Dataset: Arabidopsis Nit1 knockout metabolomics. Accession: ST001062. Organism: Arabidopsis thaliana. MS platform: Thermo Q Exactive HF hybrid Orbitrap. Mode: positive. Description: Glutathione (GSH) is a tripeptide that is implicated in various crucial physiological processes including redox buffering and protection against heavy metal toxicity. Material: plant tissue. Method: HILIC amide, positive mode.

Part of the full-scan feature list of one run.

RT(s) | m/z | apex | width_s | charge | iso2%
458 | 497.994 | 2.0e6 | 8 | - | -
458 | 441.068 | 1.7e6 | 5 | - | -
458 | 128.053 | 1.7e6 | 6 | - | -
458 | 553.120 | 1.6e6 | 4 | - | -
458 | 525.123 | 1.4e6 | 3 | - | -
458 | 297.106 | 1.4e6 | 3 | - | -
458 | 236.150 | 1.3e6 | 3 | - | -
458 | 243.048 | 1.0e7 | 3 | 1 | -
458 | 158.093 | 7.9e6 | 5 | 1 | -
458 | 344.084 | 6.1e6 | 6 | 1 | -
458 | 276.003 | 4.6e6 | 6 | - | -
458 | 129.037 | 3.8e6 | 5 | - | -
458 | 286.140 | 3.5e6 | 4 | 1 | -
458 | 130.050 | 3.4e6 | 4 | 1 | -
458 | 342.176 | 2.8e6 | 6 | - | -
458 | 423.111 | 2.5e6 | 4 | - | -
458 | 199.022 | 1.7e6 | 3 | - | -
458 | 454.100 | 1.5e6 | 2 | 1 | -
458 | 302.067 | 1.4e6 | 2 | - | -
458 | 69.034 | 1.3e6 | 5 | - | -
459 | 210.038 | 8.8e6 | 3 | - | -
459 | 275.067 | 5.1e6 | 5 | - | -
459 | 170.048 | 4.2e6 | 5 | - | -
459 | 130.086 | 3.8e6 | 5 | - | -
459 | 240.085 | 3.4e6 | 5 | - | -
459 | 118.032 | 3.2e6 | 5 | - | -
459 | 136.079 | 1.7e6 | 7 | - | -
459 | 319.129 | 1.7e6 | 3 | 1 | -
459 | 409.170 | 1.6e6 | 4 | - | -
459 | 238.092 | 1.5e6 | 3 | - | -
459 | 180.087 | 5.3e6 | 5 | 1 | -
459 | 188.056 | 3.0e6 | 3 | - | -
459 | 87.026 | 2.2e6 | 23 | - | -
459 | 342.105 | 1.5e6 | 3 | - | -
459 | 261.127 | 1.3e6 | 4 | - | -
459 | 414.105 | 9.9e6 | 3 | 1 | -
459 | 383.116 | 3.3e6 | 3 | - | -
459 | 225.076 | 2.6e6 | 3 | - | -
460 | 250.015 | 8.3e6 | 4 | 1 | -
460 | 346.096 | 3.0e6 | 2 | - | -
460 | 244.080 | 2.9e6 | 3 | - | -
460 | 368.078 | 2.1e6 | 2 | - | -
460 | 218.046 | 2.0e6 | 3 | - | -
460 | 347.095 | 1.8e6 | 6 | - | -
460 | 287.135 | 1.4e6 | 6 | - | -
460 | 229.032 | 3.9e6 | 2 | - | -
460 | 101.060 | 3.8e6 | 4 | - | -
460 | 175.141 | 3.8e6 | 1 | - | -
460 | 299.134 | 3.3e6 | 4 | 1 | -
460 | 80.277 | 3.1e6 | 2 | - | -
460 | 137.081 | 2.5e6 | 3 | - | -
460 | 349.111 | 2.1e6 | 3 | - | -
460 | 80.279 | 2.1e6 | 2 | - | -
460 | 444.115 | 1.6e6 | 3 | - | -
460 | 257.117 | 1.6e6 | 5 | - | -
460 | 66.115 | 1.3e6 | 2 | - | -
460 | 205.119 | 1.3e6 | 4 | - | -
460 | 263.074 | 2.7e6 | 2 | - | -
460 | 177.087 | 2.1e6 | 3 | - | -
460 | 189.124 | 1.8e6 | 3 | - | -
460 | 219.027 | 1.4e6 | 1 | - | -
461 | 337.090 | 1.1e7 | 3 | 1 | 6
461 | 74.097 | 4.8e6 | 16 | - | -
461 | 154.156 | 4.1e6 | 2 | - | -
461 | 66.116 | 2.9e6 | 2 | - | -
461 | 141.001 | 2.2e6 | 23 | - | -
461 | 68.130 | 2.0e6 | 2 | - | -
461 | 164.092 | 1.5e6 | 3 | - | -
461 | 209.019 | 1.3e6 | 2 | - | -
461 | 224.078 | 1.3e6 | 2 | - | -
461 | 491.164 | 1.1e7 | 2 | 1 | -
461 | 100.076 | 6.2e6 | 7 | - | -
461 | 124.039 | 5.5e6 | 1 | 1 | -
461 | 187.037 | 5.4e6 | 3 | - | -
461 | 218.103 | 4.6e6 | 4 | 1 | -
461 | 512.207 | 3.3e6 | 3 | 1 | -
461 | 113.000 | 2.7e6 | 3 | - | -
461 | 119.090 | 2.6e6 | 2 | - | -
461 | 177.123 | 2.3e6 | 2 | - | -
461 | 136.097 | 2.0e6 | 2 | - | -
461 | 344.192 | 1.5e6 | 2 | - | -
461 | 259.140 | 1.4e6 | 3 | - | -
462 | 161.038 | 4.7e6 | 2 | - | -
462 | 507.138 | 4.4e6 | 2 | - | -
462 | 163.090 | 4.1e6 | 19 | - | -
462 | 191.103 | 2.8e6 | 2 | - | -
462 | 101.042 | 2.8e6 | 20 | - | -
462 | 190.108 | 2.4e6 | 6 | - | -
462 | 335.161 | 2.0e6 | 2 | - | -
462 | 358.171 | 1.8e6 | 2 | - | -
462 | 131.082 | 1.7e6 | 3 | - | -
462 | 285.108 | 1.7e6 | 2 | - | -
462 | 132.077 | 1.3e6 | 2 | - | -
462 | 124.040 | 1.1e7 | 2 | 1 | -
462 | 423.073 | 7.9e6 | 2 | 1 | 11
462 | 159.077 | 4.6e6 | 3 | - | -
462 | 97.029 | 2.3e6 | 3 | - | -
462 | 93.055 | 2.0e6 | 2 | - | -
462 | 430.175 | 1.9e6 | 2 | - | -
462 | 285.040 | 1.7e6 | 3 | - | -
462 | 315.099 | 1.4e6 | 2 | - | -
462 | 300.166 | 9.9e6 | 2 | 1 | -
462 | 302.135 | 6.0e6 | 3 | 1 | 12
462 | 531.190 | 4.5e6 | 2 | 1 | -
462 | 391.125 | 3.5e6 | 2 | - | -
462 | 163.060 | 2.8e6 | 2 | - | -
462 | 475.190 | 2.1e6 | 1 | - | -
462 | 399.188 | 2.0e6 | 2 | - | -
462 | 143.082 | 2.0e6 | 2 | - | -
462 | 176.092 | 1.7e6 | 6 | - | -
462 | 515.217 | 1.6e6 | 1 | - | -
462 | 145.050 | 1.6e6 | 7 | - | -
462 | 85.029 | 1.5e6 | 6 | - | -
462 | 157.050 | 1.3e6 | 3 | - | -
462 | 352.224 | 1.3e6 | 3 | - | -
463 | 217.090 | 8.9e6 | 2 | - | -
463 | 305.142 | 8.5e6 | 2 | 1 | -
463 | 175.108 | 5.6e6 | 2 | 1 | -
463 | 194.103 | 4.8e6 | 6 | - | -
463 | 210.098 | 2.8e6 | 3 | - | -
463 | 268.122 | 2.7e6 | 4 | - | -
463 | 260.115 | 2.5e6 | 1 | - | -
463 | 219.134 | 2.3e6 | 4 | - | -
463 | 193.071 | 2.1e6 | 2 | - | -
463 | 148.059 | 8.2e6 | 7 | 1 | -
463 | 100.076 | 7.0e6 | 9 | - | -
463 | 249.037 | 6.9e6 | 2 | 1 | 7
463 | 228.171 | 2.6e6 | 3 | - | -
463 | 317.142 | 1.4e6 | 2 | - | -
463 | 154.098 | 2.8e6 | 3 | - | -
464 | 325.140 | 1.1e7 | 2 | 1 | 1
464 | 146.081 | 7.0e6 | 3 | 1 | -
464 | 333.116 | 4.5e6 | 3 | 1 | -
464 | 328.161 | 4.2e6 | 4 | 1 | -
464 | 349.090 | 2.7e6 | 4 | 1 | -
464 | 286.033 | 1.8e6 | 2 | - | -
464 | 270.059 | 1.6e6 | 2 | - | -
464 | 146.057 | 1.4e6 | 6 | - | -
464 | 333.105 | 1.4e6 | 2 | - | -
464 | 180.069 | 1.3e6 | 3 | - | -
464 | 146.058 | 1.2e6 | 4 | - | -
464 | 206.103 | 5.2e6 | 3 | 1 | -
464 | 213.124 | 2.7e6 | 7 | 1 | -
464 | 178.050 | 1.5e6 | 2 | - | -
464 | 176.128 | 1.4e6 | 6 | - | -
465 | 252.108 | 5.2e6 | 3 | 1 | -
465 | 335.164 | 3.1e6 | 2 | 1 | -
465 | 141.066 | 2.8e6 | 2 | - | -
465 | 227.064 | 2.7e6 | 3 | - | -
465 | 191.121 | 2.6e6 | 12 | 1 | -
465 | 231.098 | 2.2e6 | 15 | - | -
465 | 243.038 | 2.1e6 | 3 | - | -
465 | 388.182 | 2.0e6 | 4 | 1 | -
465 | 98.060 | 1.1e7 | 3 | 1 | -
465 | 444.223 | 4.1e6 | 3 | 1 | -
465 | 205.082 | 4.0e6 | 3 | - | -
465 | 505.227 | 2.1e6 | 2 | 1 | -
465 | 338.156 | 1.6e6 | 2 | - | -
465 | 262.038 | 1.4e6 | 3 | - | -
466 | 205.119 | 8.1e6 | 3 | 1 | -
466 | 190.144 | 4.2e6 | 6 | 1 | -
466 | 164.092 | 1.4e6 | 11 | - | -
466 | 224.077 | 9.4e6 | 3 | 1 | -
466 | 363.167 | 4.1e6 | 3 | 1 | -
466 | 185.165 | 2.2e6 | 4 | 1 | -
466 | 174.088 | 1.9e6 | 15 | - | -
466 | 337.140 | 1.6e6 | 3 | 1 | -
466 | 266.052 | 1.6e6 | 3 | - | -
466 | 360.133 | 1.6e6 | 3 | - | -
466 | 128.071 | 1.4e6 | 19 | - | -
466 | 240.171 | 4.6e6 | 3 | 1 | -
466 | 365.086 | 1.9e6 | 6 | 1 | -
466 | 103.039 | 1.7e6 | 3 | - | -
466 | 310.078 | 1.6e6 | 3 | - | -
466 | 268.082 | 1.3e6 | 2 | - | -
467 | 554.128 | 1.4e6 | 3 | 1 | -
467 | 354.119 | 1.2e6 | 3 | - | -
467 | 162.113 | 3.8e6 | 3 | 1 | -
467 | 219.098 | 1.3e6 | 3 | - | -
468 | 231.171 | 6.3e6 | 3 | 1 | -
468 | 176.056 | 5.0e6 | 2 | 1 | -
468 | 198.038 | 3.2e6 | 2 | - | -
468 | 81.045 | 2.9e6 | 3 | - | -
468 | 214.012 | 2.7e6 | 2 | - | -
468 | 272.124 | 1.6e6 | 3 | 1 | -
468 | 114.055 | 1.5e6 | 4 | - | -
468 | 275.124 | 1.3e6 | 3 | - | -
468 | 244.130 | 1.2e6 | 3 | - | -
468 | 132.066 | 6.8e6 | 4 | 1 | -
468 | 287.038 | 2.9e6 | 2 | - | -
468 | 460.193 | 2.4e6 | 2 | 1 | -
468 | 238.129 | 1.7e6 | 7 | - | -
468 | 143.082 | 1.4e6 | 2 | - | -
468 | 295.130 | 1.3e6 | 4 | - | -
468 | 303.011 | 1.3e6 | 2 | - | -
469 | 294.101 | 3.7e6 | 5 | 1 | -
469 | 335.132 | 2.0e6 | 2 | - | -
469 | 279.084 | 1.6e6 | 5 | - | -
469 | 445.157 | 5.2e6 | 3 | 1 | -
469 | 187.108 | 4.4e6 | 3 | - | -
469 | 449.106 | 3.7e6 | 3 | 1 | -
469 | 433.132 | 3.4e6 | 3 | 1 | -
469 | 207.080 | 2.4e6 | 3 | - | -
469 | 252.090 | 2.1e6 | 3 | - | -
469 | 280.067 | 2.0e6 | 2 | - | -
469 | 137.081 | 1.9e6 | 1 | - | -
469 | 213.135 | 1.6e6 | 4 | - | -
469 | 428.177 | 7.2e6 | 3 | 1 | 8
469 | 129.066 | 3.8e6 | 3 | - | -
470 | 323.164 | 5.5e6 | 3 | 1 | -
470 | 418.135 | 2.2e6 | 4 | 1 | -
470 | 344.192 | 1.3e6 | 3 | - | -
470 | 149.092 | 1.3e6 | 4 | - | -
470 | 321.116 | 1.1e7 | 5 | 1 | 3
470 | 235.111 | 1.1e7 | 2 | - | -
470 | 259.140 | 7.9e6 | 8 | 1 | -
470 | 261.108 | 6.1e6 | 5 | 1 | -
470 | 137.081 | 4.0e6 | 4 | 1 | -
470 | 67.523 | 3.4e6 | 2 | - | -
470 | 243.182 | 2.5e6 | 2 | - | -
470 | 101.060 | 2.5e6 | 5 | - | -
470 | 299.134 | 2.2e6 | 5 | 1 | -
470 | 67.524 | 2.1e6 | 2 | - | -
470 | 330.140 | 2.0e6 | 5 | - | -
470 | 363.167 | 1.7e6 | 2 | - | -
470 | 352.224 | 1.7e6 | 3 | 1 | -
470 | 316.161 | 1.3e6 | 5 | - | -
471 | 132.048 | 8.1e6 | 17 | 1 | -
471 | 86.060 | 6.7e6 | 1 | 1 | -
471 | 169.097 | 5.8e6 | 6 | 1 | -
471 | 516.231 | 4.7e6 | 3 | 1 | -
471 | 64.019 | 3.1e6 | 2 | - | -
471 | 294.119 | 2.8e6 | 2 | 1 | -
471 | 64.020 | 2.2e6 | 2 | - | -
471 | 326.127 | 2.0e6 | 3 | 1 | -
471 | 279.101 | 1.7e6 | 2 | - | -
471 | 335.095 | 1.3e6 | 8 | - | -
472 | 337.090 | 6.2e6 | 5 | 1 | -
472 | 144.066 | 5.7e6 | 3 | 1 | -
472 | 148.097 | 4.9e6 | 5 | 1 | -
472 | 129.055 | 2.6e6 | 5 | - | -
472 | 263.124 | 2.6e6 | 5 | 1 | -
472 | 175.108 | 2.2e6 | 4 | - | -
472 | 349.111 | 2.2e6 | 3 | 1 | -
472 | 247.093 | 2.7e6 | 2 | - | -
472 | 285.049 | 2.1e6 | 2 | - | -
472 | 365.085 | 2.0e6 | 3 | 1 | -
472 | 245.150 | 1.9e6 | 3 | - | -
472 | 269.075 | 1.8e6 | 2 | - | -
472 | 344.156 | 1.7e6 | 5 | - | -
472 | 232.119 | 1.6e6 | 5 | - | -
472 | 176.111 | 1.4e6 | 2 | - | -
472 | 111.044 | 1.2e6 | 5 | - | -
472 | 193.071 | 6.1e6 | 5 | 1 | -
473 | 241.074 | 2.9e6 | 5 | 1 | -
473 | 228.108 | 2.7e6 | 5 | - | -
473 | 120.066 | 2.3e6 | 2 | - | -
473 | 87.044 | 1.5e6 | 5 | - | -
473 | 171.077 | 1.1e7 | 6 | 1 | -
473 | 249.037 | 8.1e6 | 4 | 1 | 7
473 | 236.113 | 7.7e6 | 4 | 1 | -
473 | 148.059 | 6.5e6 | 15 | - | -
473 | 100.076 | 6.4e6 | 3 | - | -
473 | 464.287 | 6.4e6 | 2 | 1 | -
473 | 355.114 | 4.6e6 | 2 | 1 | -
473 | 219.134 | 4.6e6 | 4 | 1 | -
473 | 312.111 | 2.6e6 | 6 | 1 | -
473 | 302.171 | 2.4e6 | 2 | - | -
473 | 277.062 | 2.4e6 | 2 | - | -
473 | 300.108 | 2.1e6 | 2 | - | -
473 | 138.055 | 1.8e6 | 2 | - | -
473 | 146.081 | 1.7e6 | 3 | - | -
473 | 275.124 | 1.5e6 | 3 | - | -
473 | 248.096 | 1.5e6 | 10 | - | -
473 | 199.108 | 1.4e6 | 5 | - | -
474 | 292.202 | 9.6e6 | 3 | 1 | -
474 | 482.265 | 7.3e6 | 2 | 1 | -
474 | 362.086 | 4.1e6 | 3 | 1 | -
474 | 150.076 | 3.7e6 | 3 | - | -
474 | 276.174 | 3.0e6 | 2 | - | -
474 | 61.040 | 2.6e6 | 3 | - | -
474 | 227.139 | 1.9e6 | 3 | - | -
474 | 245.163 | 1.9e6 | 3 | - | -
474 | 348.141 | 1.9e6 | 3 | - | -
474 | 260.161 | 1.8e6 | 2 | - | -
474 | 61.041 | 1.5e6 | 3 | - | -
474 | 421.212 | 1.4e6 | 3 | - | -
474 | 247.129 | 3.7e6 | 3 | 1 | -
474 | 460.194 | 1.7e6 | 2 | - | -
474 | 200.103 | 1.6e6 | 3 | - | -
474 | 259.022 | 1.4e6 | 4 | - | -
474 | 204.087 | 1.1e7 | 2 | 1 | -
474 | 425.177 | 1.9e6 | 3 | - | -
474 | 243.048 | 1.3e6 | 4 | - | -
475 | 529.222 | 5.2e6 | 3 | 1 | 3
475 | 261.145 | 4.3e6 | 2 | 1 | -
475 | 208.064 | 1.3e6 | 2 | - | -
475 | 248.113 | 9.8e6 | 2 | 1 | -
475 | 116.071 | 7.0e6 | 5 | - | -
475 | 180.069 | 4.7e6 | 4 | 1 | -
475 | 293.171 | 4.6e6 | 7 | - | -
475 | 230.103 | 3.1e6 | 2 | - | -
475 | 115.087 | 2.5e6 | 1 | 1 | -
475 | 166.053 | 2.1e6 | 2 | - | -
476 | 308.134 | 3.0e6 | 3 | 1 | -
476 | 147.022 | 2.8e6 | 3 | - | -
476 | 232.101 | 1.8e6 | 4 | - | -
476 | 262.159 | 1.4e6 | 2 | - | -
476 | 129.037 | 3.4e6 | 20 | - | -
476 | 84.045 | 2.4e6 | 5 | - | -
476 | 162.090 | 1.7e6 | 3 | - | -
477 | 132.065 | 8.6e6 | 2 | - | -
477 | 375.115 | 2.6e6 | 3 | 1 | -
477 | 269.184 | 2.4e6 | 2 | - | -
477 | 471.117 | 2.3e6 | 3 | 1 | -
477 | 605.206 | 2.0e6 | 2 | - | -
478 | 136.093 | 3.6e6 | 3 | - | -
478 | 212.103 | 2.3e6 | 2 | - | -
478 | 323.124 | 2.1e6 | 2 | 1 | -
478 | 227.114 | 2.1e6 | 3 | - | -
478 | 254.069 | 1.5e6 | 2 | - | -
478 | 258.145 | 8.3e6 | 3 | 1 | -
478 | 206.085 | 5.7e6 | 2 | 1 | -
478 | 176.103 | 4.2e6 | 7 | - | -
478 | 173.056 | 4.0e6 | 5 | - | -
478 | 233.113 | 3.0e6 | 4 | - | -
478 | 388.182 | 2.7e6 | 4 | 1 | -
478 | 294.101 | 1.6e6 | 3 | - | -
478 | 224.095 | 1.6e6 | 2 | - | -
478 | 242.114 | 1.3e6 | 3 | - | -
478 | 235.111 | 1.0e7 | 5 | - | -
478 | 86.060 | 5.7e6 | 3 | - | -
478 | 300.129 | 5.0e6 | 3 | 1 | -
478 | 353.135 | 2.2e6 | 2 | - | -
478 | 365.182 | 1.5e6 | 3 | - | -
478 | 114.055 | 1.4e6 | 8 | - | -
478 | 553.144 | 1.3e6 | 2 | - | -
478 | 246.145 | 1.3e6 | 3 | - | -
479 | 265.068 | 9.5e6 | 3 | 1 | 9
479 | 133.069 | 8.0e6 | 3 | 1 | -
479 | 453.224 | 3.0e6 | 3 | 2 | -
479 | 303.138 | 2.3e6 | 4 | 1 | -
479 | 261.145 | 1.8e6 | 3 | - | -
479 | 332.145 | 4.4e6 | 3 | 1 | -
479 | 136.099 | 4.0e6 | 2 | - | -
479 | 366.170 | 2.4e6 | 2 | - | -
479 | 285.112 | 1.5e6 | 4 | - | -
480 | 327.069 | 7.0e6 | 2 | 1 | -
480 | 262.129 | 6.4e6 | 6 | 1 | -
480 | 337.140 | 5.7e6 | 2 | 1 | -
480 | 436.145 | 5.3e6 | 2 | - | -
480 | 260.161 | 2.3e6 | 2 | - | -
480 | 397.154 | 1.3e6 | 2 | - | -
480 | 322.114 | 1.1e7 | 2 | 1 | -
480 | 198.088 | 1.0e7 | 3 | 1 | 9
480 | 419.112 | 2.9e6 | 2 | 1 | -
480 | 98.060 | 2.2e6 | 2 | - | -
480 | 326.109 | 1.7e6 | 2 | - | -
480 | 258.098 | 1.6e6 | 4 | - | -
480 | 386.166 | 1.5e6 | 3 | - | -
480 | 257.113 | 1.3e6 | 6 | - | -
481 | 162.076 | 8.7e6 | 6 | - | -
481 | 203.103 | 6.7e6 | 2 | 1 | -
481 | 180.087 | 5.9e6 | 6 | - | -
481 | 281.143 | 4.2e6 | 6 | - | -
481 | 294.119 | 2.9e6 | 3 | 1 | -
481 | 286.177 | 1.4e6 | 6 | - | -
481 | 186.076 | 1.3e6 | 3 | - | -
482 | 88.076 | 9.7e6 | 5 | - | -
482 | 120.066 | 6.3e6 | 2 | - | -
482 | 541.183 | 4.4e6 | 3 | 1 | 12
482 | 147.077 | 7.5e6 | 6 | 1 | -
482 | 132.048 | 5.3e6 | 23 | 1 | -
482 | 275.124 | 1.1e7 | 3 | 1 | -
482 | 295.130 | 3.4e6 | 2 | 1 | -
482 | 225.043 | 3.2e6 | 4 | 1 | -
482 | 510.257 | 1.8e6 | 2 | 1 | -
483 | 205.119 | 1.1e7 | 3 | 1 | -
483 | 323.074 | 8.3e6 | 3 | 1 | 5
483 | 279.119 | 4.2e6 | 4 | 1 | -
483 | 319.114 | 1.8e6 | 2 | 1 | -
483 | 370.155 | 1.7e6 | 3 | - | -
483 | 122.081 | 2.1e6 | 3 | - | -
483 | 87.044 | 2.1e6 | 4 | - | -
483 | 105.055 | 2.0e6 | 3 | - | -
483 | 184.181 | 1.7e6 | 2 | - | -
484 | 305.146 | 8.0e6 | 5 | - | -
484 | 100.076 | 6.6e6 | 2 | - | -
484 | 123.065 | 5.5e6 | 2 | 1 | -
484 | 285.118 | 5.5e6 | 3 | 1 | 5
484 | 294.155 | 3.0e6 | 3 | 1 | -
484 | 349.115 | 1.9e6 | 3 | 1 | -
484 | 330.176 | 1.7e6 | 3 | - | -
484 | 270.119 | 1.3e6 | 2 | - | -
484 | 356.077 | 6.7e6 | 3 | 1 | 12
484 | 212.023 | 5.3e6 | 3 | - | -
485 | 146.081 | 1.1e7 | 2 | 1 | -
485 | 130.050 | 9.5e6 | 3 | 1 | -
485 | 192.069 | 6.1e6 | 3 | - | -
485 | 248.113 | 4.2e6 | 2 | 1 | -
